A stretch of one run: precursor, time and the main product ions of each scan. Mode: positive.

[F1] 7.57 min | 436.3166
strong (>30%): 377.2633
medium (5-30%): 376.2563 378.1612 419.3479

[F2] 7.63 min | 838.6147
strong (>30%): 653.6499
medium (5-30%): 757.7432 786.1361 821.7101 652.7948 803.5781 751.7401
weak (<5%): 820.5330 756.6373

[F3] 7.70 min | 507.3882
strong (>30%): 132.1229
medium (5-30%): 376.3258 489.3357 395.3400 490.3453 447.3375 475.3361
weak (<5%): 377.3004 449.3513

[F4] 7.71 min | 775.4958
strong (>30%): 399.2437 398.2406 400.2463
medium (5-30%): 171.1375 172.1409

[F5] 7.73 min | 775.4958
strong (>30%): 399.2409 400.2392 398.2520
medium (5-30%): 758.5551

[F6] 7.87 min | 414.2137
strong (>30%): 397.3387 396.2868
medium (5-30%): 379.2478 395.2489 269.1874 354.3067 382.2421 313.2195 381.2685 353.3927 255.1950 283.2337 312.2932 351.3443

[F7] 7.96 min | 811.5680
strong (>30%): 436.3420 626.6210 779.6545 435.2701 775.5662 793.8448 794.7206 737.5839 776.6459 418.1119 751.6523 783.0953
medium (5-30%): 753.6259 378.4291

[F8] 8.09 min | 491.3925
strong (>30%): 116.1028 376.2836
medium (5-30%): 473.3022 433.4164 459.3538 474.2697 431.1519 482.9609 171.1312

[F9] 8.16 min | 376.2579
strong (>30%): 293.1780 302.1460 358.2952
medium (5-30%): 209.2152 292.2484

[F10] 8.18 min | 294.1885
strong (>30%): 210.1064 209.1211
medium (5-30%): 276.2270 211.0753 275.2259 219.1516

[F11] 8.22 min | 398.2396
strong (>30%): 380.2769 381.3121
medium (5-30%): 326.3238 363.2237 366.2415 379.4647 338.2387 389.2307 352.2966 353.3927 314.0456 211.1688 337.3028 339.3495

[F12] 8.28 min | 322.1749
strong (>30%): 304.2686 303.3046 290.3119
medium (5-30%): 266.2282 248.1942 238.1639 291.2455 305.2247 250.2444 220.2057 292.2397 262.2204 286.2358 263.1598

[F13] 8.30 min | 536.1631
strong (>30%): 299.0611 281.0506 149.0446 415.0357
medium (5-30%): 344.9758 359.0278 167.0551 221.0840 223.0632 341.0170 239.0944 326.9648

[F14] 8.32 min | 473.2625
strong (>30%): 102.0912
medium (5-30%): 103.0945 123.1166 124.1199 184.1692 425.3083 185.1725 221.1507
weak (<5%): 128.1068

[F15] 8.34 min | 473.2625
strong (>30%): 425.3515 455.2785 102.0559 441.3231 456.2198 426.3086 184.1223
medium (5-30%): 185.1984 413.3433 415.3445 265.1912 253.1722 454.3491 103.1318

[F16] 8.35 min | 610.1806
strong (>30%): 285.0089 355.0691 149.0445 221.0838 299.0609 239.0943
medium (5-30%): 281.0504 400.9838 418.9942 344.9757 266.9984 167.0550 225.0421 415.0356

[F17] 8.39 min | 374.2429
strong (>30%): 356.3066 357.2251 318.2103 355.2804
medium (5-30%): 290.2365 317.2401 339.3217 291.1773 298.1923 311.2849 256.2506 297.3195 342.2708 160.0689

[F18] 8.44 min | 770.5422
strong (>30%): 752.5350 753.5117 735.5468 770.5513 712.6337 734.5615
medium (5-30%): 738.3752 694.3810 697.6079 743.2369 395.3889 450.3055 721.9790 583.4260

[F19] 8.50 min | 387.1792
strong (>30%): 331.1298 105.0546 281.0884
medium (5-30%): 369.2600 127.0181 263.0584 265.1125 245.1632 118.9946 233.1383 144.9367
weak (<5%): 355.1963 97.0369

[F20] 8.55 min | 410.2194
strong (>30%): 392.2773 309.2103 391.2883 393.2646 336.1627 327.1558
medium (5-30%): 156.0309 254.2456 326.1833 377.2620 308.2080 349.2409 297.2991 255.1306

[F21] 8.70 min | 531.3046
strong (>30%): 376.3005 513.3450 499.4156 473.4099 514.3148 471.3509
medium (5-30%): 484.4290 387.3207 391.3210 496.3119 418.3438 469.3909 415.3385 443.2425

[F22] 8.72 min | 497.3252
strong (>30%): 410.2773 479.3611
medium (5-30%): 439.3998 423.4629 480.3250 465.3221 437.4115 461.2467 478.5130 240.1961 421.4404 379.4085 341.1165 409.2797

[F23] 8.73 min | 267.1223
strong (>30%): 249.1186
medium (5-30%): 119.0316 231.1639 131.0415 113.0454
weak (<5%): 249.9925 209.1277

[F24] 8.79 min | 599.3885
strong (>30%): 467.3658 216.0889 298.2094 385.2654 416.2431 302.1719
medium (5-30%): 538.4198 159.0090 184.0758 468.0483 424.2987
weak (<5%): 581.4604

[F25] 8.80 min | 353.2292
strong (>30%): 335.2516 171.0954
medium (5-30%): 307.2473 321.2862 293.2654 317.3191 295.2150 336.1808 265.2277 197.2264 279.2098 195.2428 277.2936
weak (<5%): 149.1423

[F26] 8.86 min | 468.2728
strong (>30%): 450.3515 451.2533 410.2470 449.4171
medium (5-30%): 436.2727 409.3055 408.3207 433.4169 395.2454 423.3399 379.2527 407.3802 405.3861 432.3507

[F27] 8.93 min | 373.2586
strong (>30%): 317.1682 356.1905 355.2734
medium (5-30%): 327.2217 341.2433 299.2090
weak (<5%): 357.0691

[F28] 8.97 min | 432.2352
strong (>30%): 331.1295 387.1920
medium (5-30%): 105.0697 121.0646 98.9840

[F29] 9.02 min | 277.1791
strong (>30%): 277.1768 149.0594 109.1011
medium (5-30%): 217.1584 259.1687 137.0959 215.1427 221.1168 189.1271 135.0802 93.0698
weak (<5%): 155.1064 191.1063 95.0855

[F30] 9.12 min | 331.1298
strong (>30%): 275.0648 174.9916 313.2160 231.0711
medium (5-30%): 227.0556 83.0934 253.1115 209.1310 295.2104 181.0295
weak (<5%): 314.1763 271.1238 285.2536 148.9928

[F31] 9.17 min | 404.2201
strong (>30%): 376.2588
medium (5-30%): 292.2011 333.2393 302.1860 320.1602 386.2770 154.0857
weak (<5%): 319.2371 320.1944

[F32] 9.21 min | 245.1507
strong (>30%): 227.1866 203.1524 217.2061 187.1025
medium (5-30%): 189.1055 175.2022 149.1355 201.1870 123.1360 213.2597 228.0913 199.1312 185.1581 173.2079

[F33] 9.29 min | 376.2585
strong (>30%): 293.2270 358.2796 302.2311
medium (5-30%): 209.1113
weak (<5%): 275.2069

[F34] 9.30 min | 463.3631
strong (>30%): 376.2590 407.1013
medium (5-30%): 275.0068 351.0381
weak (<5%): 463.3633

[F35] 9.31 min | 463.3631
strong (>30%): 376.2903 407.1317
medium (5-30%): 446.1963 445.3128 376.9118

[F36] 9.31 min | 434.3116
strong (>30%): 416.2895 350.2426 376.2588 115.0750 129.0906
medium (5-30%): 249.1594 334.1994 184.1690 333.1340 334.7279

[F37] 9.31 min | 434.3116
strong (>30%): 416.3885 417.3417
medium (5-30%): 376.3524 389.2866

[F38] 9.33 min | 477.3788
strong (>30%): 439.3493 102.0810
medium (5-30%): 376.3780 459.3518 440.3716 460.3002 441.3718 390.3524 419.3539
weak (<5%): 458.5203 445.2805

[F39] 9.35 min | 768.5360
strong (>30%): 751.5651 750.5587 733.6761 724.6444 578.5248 732.4609 709.7648 736.5208 708.5760 768.5342
medium (5-30%): 393.4495 710.6575 385.3336 467.4765

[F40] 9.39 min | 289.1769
strong (>30%): 271.2174 259.2013
medium (5-30%): 149.1156 106.0950 243.1964 261.2188 229.1764 167.0786 272.1729 233.1334 247.2250 245.2535 231.2427 253.2361

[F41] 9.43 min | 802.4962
strong (>30%): 617.6161 784.5814 785.6461 766.5885 744.5665
medium (5-30%): 704.7971 746.4357 199.2503 427.3129 672.5344 760.5449 433.4119 753.5576 728.5470

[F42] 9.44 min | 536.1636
strong (>30%): 299.0610 281.0504 149.0445 415.0355
medium (5-30%): 344.9756 359.0276 167.0550 221.0839 223.0630 341.0169 239.0941 326.9651
weak (<5%): 225.0425

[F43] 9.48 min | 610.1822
strong (>30%): 355.0692
medium (5-30%): 285.0089 221.0839 299.0609 149.0445 239.0943 281.0504 400.9838 415.0355 418.9944
weak (<5%): 344.9757 167.0551

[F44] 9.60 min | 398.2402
strong (>30%): 380.2107 381.3553 366.3055
medium (5-30%): 363.2829 353.2603 338.3352 335.1867 340.2807 362.3472 352.3544 228.1743 389.9485 324.3293 325.2975

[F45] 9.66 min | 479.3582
strong (>30%): 423.1325 392.2535 193.0621 102.1276 163.0515 308.1962 179.0463
medium (5-30%): 374.2426 103.1309 161.0359 447.1691 367.0696
weak (<5%): 369.1803 165.0672

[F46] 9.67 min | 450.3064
strong (>30%): 392.2535 308.1964 377.2620 374.2430
medium (5-30%): 376.2580

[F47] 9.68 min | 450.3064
strong (>30%): 392.2946
medium (5-30%): 376.2689 377.2434 432.3426 405.2347 433.2682

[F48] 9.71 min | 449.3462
strong (>30%): 376.3248 404.3004
medium (5-30%): 431.3568 391.3580 393.1431 432.4370
weak (<5%): 181.0733 417.3169

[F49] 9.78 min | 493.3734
strong (>30%): 392.2782 102.0996
medium (5-30%): 381.2829 380.3063 475.3767 476.3293 435.3263 118.0666
weak (<5%): 338.3355 461.3330 433.2989

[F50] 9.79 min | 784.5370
strong (>30%): 199.1688 207.9975 133.0854 784.5356
medium (5-30%): 184.0735 577.5146 102.0914 177.1113 599.4955 200.1712 120.9658 384.3867 123.0799 601.8184

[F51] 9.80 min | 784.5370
strong (>30%): 766.4806 767.5507 392.3361 393.2611 199.1637 752.5426
medium (5-30%): 749.6525 599.6991 654.3603 601.5646 569.9108 697.6594 207.9534 679.2401

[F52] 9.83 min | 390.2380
strong (>30%): 306.2258
medium (5-30%): 307.2303 372.3122 333.2123 334.2002 362.2927 289.1876

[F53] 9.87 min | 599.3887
strong (>30%): 298.2456 499.3791 184.1760 216.1643 467.4021
medium (5-30%): 302.2120 385.3102 459.3374
weak (<5%): 166.1809

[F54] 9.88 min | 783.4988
strong (>30%): 392.3332
medium (5-30%): 765.4409 374.3278 409.2168 748.5665
weak (<5%): 723.6655 397.3901 753.6105 459.4930 393.2433

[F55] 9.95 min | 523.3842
strong (>30%): 132.0518 505.2318
medium (5-30%): 465.2880 463.2831 514.4044 491.2816 506.2458 385.2814 392.3456
weak (<5%): 436.3368 487.3324

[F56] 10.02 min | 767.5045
strong (>30%): 392.3051 669.6573 749.7117
medium (5-30%): 735.4631 381.3074 376.4006 374.3129 709.5457 750.5885 668.5707 409.2296 500.8972 707.4670 479.2926

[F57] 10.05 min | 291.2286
strong (>30%): 221.1508
medium (5-30%): 291.2289 151.0726

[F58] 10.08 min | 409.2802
strong (>30%): 392.3353 391.3602
medium (5-30%): 374.3400 377.3104 349.3274 364.4124 307.2772
weak (<5%): 309.2313 356.3335 373.2720

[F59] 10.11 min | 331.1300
strong (>30%): 275.1039 175.0286 231.0834 313.2381
medium (5-30%): 209.0849 227.0487 83.0620 149.1486 181.0151 285.1846

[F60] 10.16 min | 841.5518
strong (>30%): 656.7306 824.7198
medium (5-30%): 823.6936 809.4943 655.7255 743.4633 741.5540 806.6699 575.2191 783.4768 450.3250 757.2446 814.4650 811.5928

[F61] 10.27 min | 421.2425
strong (>30%): 376.2650 319.1661
medium (5-30%): 337.1835 375.2842 376.8700 403.3213

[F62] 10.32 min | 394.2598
strong (>30%): 310.2021 376.2490 309.1994 394.2598
medium (5-30%): 308.1949 281.1956 282.2000 239.1977
weak (<5%): 208.1157

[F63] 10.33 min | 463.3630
strong (>30%): 376.2587
medium (5-30%): 407.1288 102.1275 406.1235

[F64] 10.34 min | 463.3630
strong (>30%): 376.3042 446.1778 445.3142
medium (5-30%): 407.2500 405.3838 403.1960 431.3238 463.3601
weak (<5%): 406.1544 444.3178

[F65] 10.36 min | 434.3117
strong (>30%): 350.2779 425.8821
medium (5-30%): 416.3686 376.3036 417.3524 392.2729 165.0670 374.2822 332.2257 389.3817 402.4001 322.9579
weak (<5%): 399.2823 322.0427

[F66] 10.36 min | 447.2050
strong (>30%): 353.1869 447.2050 165.0308 391.1424
medium (5-30%): 297.1244 241.0619
weak (<5%): 95.0256 147.1165

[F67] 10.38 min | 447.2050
strong (>30%): 391.1370 353.2058
medium (5-30%): 431.1346 429.3062
weak (<5%): 430.3471

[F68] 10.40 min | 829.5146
strong (>30%): 812.7134
medium (5-30%): 811.4833 797.3148 716.5115 227.2657 821.2670 777.0306 778.7708 361.6991 799.3777 573.5439 224.0157 769.5994 784.8489

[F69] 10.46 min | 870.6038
strong (>30%): 803.5945 685.8413 853.5320 835.6633 817.6420 783.6718
medium (5-30%): 839.7086 740.6302 838.5540 852.4801 698.4331 766.6808 773.7740 560.6344

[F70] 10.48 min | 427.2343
strong (>30%): 140.1067
medium (5-30%): 111.0439 129.0542 185.1168 203.1273 101.0596 123.0414 139.1117 123.1168 149.0588
weak (<5%): 395.2404 181.0826

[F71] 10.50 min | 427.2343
strong (>30%): 269.1483 410.3546 409.3095 315.2199 185.0329 140.0570
medium (5-30%): 395.0836 367.1972 287.2403 297.2134 381.2857 128.9788 203.1110 111.0710

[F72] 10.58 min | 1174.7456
strong (>30%): 1086.7150 841.5282 872.6177 803.6833 994.5175 987.0499 1088.1965 785.2234 1116.9397 1089.9531 1157.9071 772.7557 890.5741 786.5399

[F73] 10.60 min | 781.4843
strong (>30%): 390.3287 763.5375 749.4999 392.3104 764.5685
medium (5-30%): 694.5569 723.7054 681.5701 737.4382 323.8633 707.4954 683.6218 705.5175 751.0057

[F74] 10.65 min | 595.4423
strong (>30%): 144.1022 204.1569 535.3842
medium (5-30%): 577.4037 537.4110 203.2430
weak (<5%): 578.4930 392.4114

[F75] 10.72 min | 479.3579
strong (>30%): 392.2533 308.1960 374.2429
weak (<5%): 102.1277 367.2672

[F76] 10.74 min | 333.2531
strong (>30%): 315.2332
medium (5-30%): 277.2775 287.2769 316.2459 297.2928 275.2388 259.1585 250.2727 211.0773 301.3088 273.2494 291.2819 205.1983 123.1481

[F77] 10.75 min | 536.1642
strong (>30%): 299.0610 149.0446 281.0505 344.9756
medium (5-30%): 415.0355 167.0551 359.0277 221.0839 223.0632 326.9648 411.0962 225.0424 239.0945 341.0168

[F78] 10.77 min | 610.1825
strong (>30%): 355.0692
medium (5-30%): 285.0089 221.0839 299.0610 149.0445 239.0944 281.0504 400.9838 415.0356 418.9944 344.9756
weak (<5%): 167.0550

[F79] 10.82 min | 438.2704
strong (>30%): 338.2321 393.2570 298.2009 309.1996
medium (5-30%): 375.2465 308.1970 96.0806 392.2540

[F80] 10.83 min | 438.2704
strong (>30%): 421.2407 393.3130
medium (5-30%): 338.2521 392.3044 298.2086

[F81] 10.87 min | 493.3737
strong (>30%): 392.3062 102.0692 475.3475 476.3276 448.2851
medium (5-30%): 435.3424 417.2988 433.3283 461.4100 393.1831 381.3469 374.3038 484.5610 457.2772

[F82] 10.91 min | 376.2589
strong (>30%): 293.1781 358.2449 302.1757 291.1764 292.1782
medium (5-30%): 274.2497 306.1932 275.2058 359.2257 318.2203 259.1616 209.2126 357.3748 331.3161

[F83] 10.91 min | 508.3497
strong (>30%): 223.1322
medium (5-30%): 135.0801 490.9443 173.0958 175.9473 116.1431 309.2045 489.9519 396.2684
weak (<5%): 123.0798 235.1342 173.9500 291.1934 375.2497

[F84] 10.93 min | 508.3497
strong (>30%): 491.3463
medium (5-30%): 223.1109 490.5358 421.2785

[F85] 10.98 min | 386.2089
strong (>30%): 369.2455 368.3752 350.3711
medium (5-30%): 351.3513 341.3687 250.1801 244.2634 315.3714
weak (<5%): 233.1818 235.2853 323.3124 102.0587 354.2293

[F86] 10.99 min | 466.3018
strong (>30%): 291.1935 337.1861 375.2503
medium (5-30%): 319.1760 235.1184 320.1833 421.2435 236.1261
weak (<5%): 393.2579

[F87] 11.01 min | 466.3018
strong (>30%): 421.2369
medium (5-30%): 319.1574 393.2801 392.2879
weak (<5%): 337.1847 448.3191

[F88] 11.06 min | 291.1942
strong (>30%): 221.1060 273.1616
medium (5-30%): 169.0159 149.0361
weak (<5%): 207.1089 235.1083 245.2379 274.1062

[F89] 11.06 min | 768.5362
strong (>30%): 768.5354
medium (5-30%): 184.1691 385.2684 467.3470 102.0912 668.4456 302.1954
weak (<5%): 585.3733 166.1586 202.1068 123.1165

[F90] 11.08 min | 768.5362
strong (>30%): 467.4102 385.2911 668.5220
medium (5-30%): 184.1285 585.4691 750.6809 302.2291

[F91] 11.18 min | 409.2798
strong (>30%): 391.2981
medium (5-30%): 377.2901 392.2596 363.3484 349.2436 373.3396 351.3068 287.1147 390.4764 187.1469 321.2893
weak (<5%): 283.2035 149.0322 259.1533

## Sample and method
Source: Homo sapiens
Acquired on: LTQ Orbitrap Velos
Study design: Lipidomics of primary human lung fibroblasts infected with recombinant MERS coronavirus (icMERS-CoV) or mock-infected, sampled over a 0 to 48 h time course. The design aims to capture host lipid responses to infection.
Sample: time: 48 h; treatment: mock infection (control); method: lipidomics LC-MS/MS, HSST3 column, positive mode; material: primary lung fibroblasts
Data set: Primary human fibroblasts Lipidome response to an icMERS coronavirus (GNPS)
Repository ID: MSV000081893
